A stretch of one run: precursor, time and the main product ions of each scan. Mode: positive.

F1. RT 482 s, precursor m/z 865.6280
865.6276 999

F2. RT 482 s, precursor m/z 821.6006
821.9834 7
821.6011 999

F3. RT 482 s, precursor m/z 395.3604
395.3606 733
255.1971 108
241.1809 106
227.1640 82
213.1470 200
201.1468 84
199.1306 217
187.1288 100
185.1138 137
173.1128 282
171.0974 102
163.1272 84
161.1117 220
160.0993 102
159.0958 887
157.0804 236
149.1107 124
149.0013 116
147.0946 550
146.0818 106
145.0788 999
143.0625 119
135.0939 140
133.0775 495
131.0617 263
123.0925 143
121.0765 115
119.0606 172
117.0445 170
109.0754 188
107.0594 182
105.0434 266
95.0578 248
93.0413 100
91.0260 99
81.0403 209

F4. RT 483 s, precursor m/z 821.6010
821.9829 6
821.6010 999

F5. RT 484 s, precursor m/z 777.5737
777.9457 5
777.5733 999

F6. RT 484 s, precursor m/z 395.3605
395.3596 699
255.1974 135
241.1794 98
215.1634 77
213.1467 185
199.1306 198
187.1297 109
185.1133 128
173.1124 271
171.0971 102
163.1268 88
161.1115 202
160.0993 115
159.0959 933
157.0797 242
149.1101 116
147.0948 548
146.0823 102
145.0790 999
143.0623 118
137.1094 92
135.0933 148
133.0776 427
131.0614 290
123.0926 90
121.0760 125
119.0602 163
117.0449 157
111.0911 74
109.0752 212
107.0591 192
105.0431 246
95.0574 265
93.0416 156
91.0261 145
81.0408 181

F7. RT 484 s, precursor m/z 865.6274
865.6271 999
863.6004 15
479.3452 7

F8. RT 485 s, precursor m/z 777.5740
777.9453 7
777.5740 999

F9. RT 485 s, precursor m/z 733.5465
733.5468 999

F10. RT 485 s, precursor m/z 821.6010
821.6003 999
819.5251 13
818.5323 5
335.2506 5
331.2556 11

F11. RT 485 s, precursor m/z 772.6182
772.6185 45
770.4930 579
769.4895 999
519.2913 93
492.2603 61
491.2582 175
313.2626 30
177.0927 63
133.0625 105
89.0314 56

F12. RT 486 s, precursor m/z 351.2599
199.1302 158
197.1155 175
187.1298 181
185.1145 510
183.0972 234
179.1251 150
175.1284 264
173.1128 313
171.0975 424
169.0813 155
161.1121 303
161.0755 588
159.0957 317
158.0861 145
157.0795 724
147.0949 490
147.0579 136
145.0785 805
143.0619 437
142.0549 338
135.0931 217
135.0576 229
133.0780 850
131.0615 513
130.0530 226
121.0758 535
119.0604 999
117.0450 204
109.0754 378
107.0591 371
105.0430 972
95.0577 288
95.0210 191
93.0414 347
91.0261 313
81.0399 161

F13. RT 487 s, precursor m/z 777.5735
777.5737 999
775.5524 7
614.4841 10
613.4808 22
357.2372 6
314.2654 13
313.2631 60
284.1971 5
283.1945 17
265.1828 5
199.1308 10
184.0543 7
131.0619 5

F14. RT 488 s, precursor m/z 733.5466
733.5463 999
731.5284 10
731.4769 6

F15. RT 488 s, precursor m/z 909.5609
909.5598 999
907.6147 10
907.5709 13
906.6132 13
905.6166 7
748.5029 6
747.5043 15
661.3666 8
660.3641 21
659.3627 70
654.3173 13
653.3141 24
497.3062 8
429.0841 8
355.0643 6
347.0895 6

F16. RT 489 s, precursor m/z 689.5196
689.5194 999
687.4800 21
687.3173 338
669.3074 13
656.2947 15
655.2902 29
628.2981 18
627.2952 33
537.2234 11
449.3348 12

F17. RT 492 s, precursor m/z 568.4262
568.4313 999
476.3608 228
338.2508 106
237.1484 101
225.1484 121
223.1320 140
211.1315 199
209.1154 261
201.1455 142
199.1299 145
197.1149 244
195.0988 165
187.1297 177
185.1140 218
183.0978 205
175.1290 282
173.1123 324
172.1025 124
171.0973 273
169.0816 168
161.1120 116
159.0960 330
158.0862 102
157.0799 315
147.0941 217
145.0788 554
143.0623 163
135.0934 176
133.0779 310
131.0620 213
121.0761 182
119.0605 397
109.0758 105
107.0594 154
105.0433 131
95.0577 121

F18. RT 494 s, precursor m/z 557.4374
557.4368 999
555.4210 18
555.3431 290
253.1052 17
231.1229 35
185.1136 10
171.0963 15
167.0671 10
166.0777 24
165.0703 90
159.0948 12
157.0803 15
150.0413 14
149.0376 96
147.0582 13
145.0789 18
143.0629 17
141.0463 9
137.0727 35
135.0574 13
133.0782 10
133.0413 11
131.0621 18
129.0457 27
123.0560 149
121.0397 44
119.0607 28
117.0453 20
109.0387 22
107.0226 36
105.0443 23
103.0277 13
95.0576 19
93.0418 18
91.0270 9

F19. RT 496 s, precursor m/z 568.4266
568.4277 325
477.3654 307
476.3613 839
237.1485 252
225.1478 260
223.1327 342
217.1431 224
211.1313 443
209.1153 723
203.1259 387
201.1464 344
199.1302 325
197.1145 613
195.0985 396
187.1295 419
185.1134 616
183.0980 582
175.1286 661
173.1124 810
171.0968 677
169.0808 344
161.1117 239
159.0959 784
157.0799 759
147.0947 436
145.0787 999
143.0630 337
135.0938 454
133.0775 740
133.0413 459
131.0618 336
121.0763 377
119.0605 921
109.0751 227
107.0592 383
105.0432 296

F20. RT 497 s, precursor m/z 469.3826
469.3821 999
467.3687 27
467.3075 40
395.3068 44
394.3034 84
368.3137 19
367.3105 114
366.3077 379
356.3242 18
268.1575 35
254.1787 12
228.1234 26
213.0968 15
208.1520 17
199.0821 15
198.0748 15
192.0438 13
152.0859 15
149.1122 12
105.0429 54

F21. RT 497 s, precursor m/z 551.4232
549.4219 318
435.3335 322
223.1337 194
211.1308 239
209.1152 262
208.1089 139
201.1460 306
197.1157 461
196.1048 144
187.1290 243
185.1134 252
183.0973 375
175.1296 651
173.1130 409
172.1029 153
171.0980 400
169.0818 255
161.1114 216
159.0954 616
157.0793 527
147.0946 409
145.0786 999
143.0623 281
135.0938 451
133.0781 696
133.0424 147
131.0615 266
123.0911 154
121.0770 580
119.0604 643
117.0453 134
109.0746 389
107.0590 428
105.0434 404
95.0576 266
93.0416 217

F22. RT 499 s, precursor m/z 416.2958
416.2957 737
148.0029 50
118.0237 30
117.0304 70
116.0275 999
87.9927 361

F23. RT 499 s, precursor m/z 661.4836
661.4831 903
643.4733 119
633.3063 292
573.2850 285
361.2637 175
360.2528 223
359.2499 999
285.2096 316
283.1945 119
267.1978 334
211.1303 123
201.1465 317
199.1301 181
197.1134 125
187.1298 181
185.1134 178
183.0983 119
175.1281 172
173.1122 227
171.0968 152
161.1112 174
159.0957 220
149.1104 114
147.0944 175
145.0785 254
135.0932 141
133.0780 231
131.0618 210
129.0319 118
121.0759 194
119.0604 161
117.0446 122
109.0751 141
107.0595 117
95.0577 144
93.0416 143

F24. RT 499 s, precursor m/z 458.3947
438.3703 71
385.3229 190
384.3187 730
383.3079 145
382.3030 521
357.3254 302
356.3227 915
354.2702 142
328.2551 204
262.2003 64
248.1853 109
247.2139 133
246.2073 88
234.1700 158
228.1227 79
219.1770 176
218.1743 999
214.1053 67
213.0979 100
205.1600 142
204.1576 843
199.0816 70
198.0731 65
195.1411 116
194.1359 561
178.1028 70
164.0879 65
147.0945 64
139.0731 72
138.0683 354
133.0771 73
124.0504 103
121.0770 87
119.0598 63
105.0431 150
79.0245 77

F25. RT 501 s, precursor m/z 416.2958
416.2948 747
318.3055 52
148.0018 75
122.0716 35
118.0234 41
117.0306 71
116.0275 999
105.0430 112
87.9927 328

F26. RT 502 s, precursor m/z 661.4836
661.4808 999
659.4550 334
361.2627 190
360.2524 312
359.2501 949
285.2093 411
283.1943 125
267.1982 434
241.1809 133
239.1595 147
211.1303 153
201.1471 277
199.1316 203
197.1132 150
187.1303 268
185.1136 199
183.0985 140
175.1290 267
173.1131 322
171.0968 190
161.1122 283
159.0960 260
157.0788 143
149.0742 128
147.0952 239
145.0788 307
135.0938 226
133.0781 253
131.0621 323
121.0760 333
119.0602 207
117.0446 154
109.0754 128
107.0589 194
105.0430 237
91.0262 127

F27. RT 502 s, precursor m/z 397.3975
395.3631 212
394.3660 77
213.1468 83
199.1303 117
165.1428 69
159.0962 260
157.0803 70
151.1267 83
147.0935 105
145.0786 219
137.1093 276
135.0932 78
133.0790 156
131.0625 88
129.0463 50
125.1074 72
124.0951 82
123.0917 442
121.0765 56
116.0281 49
111.0906 423
110.0786 65
109.0747 975
107.0590 66
105.0427 77
97.0737 773
96.0610 93
95.0576 999
93.0406 53
85.0718 78
84.0599 60
83.0558 528
81.0404 612
71.0540 145
69.0387 222
67.0228 109

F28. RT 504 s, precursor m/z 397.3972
395.3626 148
395.2947 73
355.3676 205
354.3645 999
354.3152 69
284.2886 142
213.1473 109
201.1452 194
185.1105 79
173.1112 172
165.1439 81
164.0932 74
163.1294 87
159.0967 194
157.0805 67
151.1279 131
145.0789 145
143.0633 68
137.1093 196
131.0616 237
125.1066 69
123.0909 197
119.0597 110
117.0444 97
112.0932 82
111.0911 281
109.0738 269
97.0742 380
95.0587 483
91.0253 69
85.0710 120
83.0560 439
81.0412 130
71.0545 94
69.0376 183
67.0237 93

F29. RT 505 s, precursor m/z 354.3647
354.3647 999
285.2860 100
284.2831 565
102.0651 37

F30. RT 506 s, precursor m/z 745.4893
745.4890 999
743.5046 8
742.4056 12
499.3139 10
498.3084 50
497.3057 163
491.2525 5
490.2456 19
489.2423 68
475.3228 9
337.2663 7
314.2669 5
313.2635 26
309.2315 6
307.2160 8
239.2205 7

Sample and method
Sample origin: Cyanobacteria
Mass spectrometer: maXis
Method: C18 reversed phase, ESI, maXis Q-TOF
Study: Cyanobacteria extracts and fractions - LC-MSMS
Accession: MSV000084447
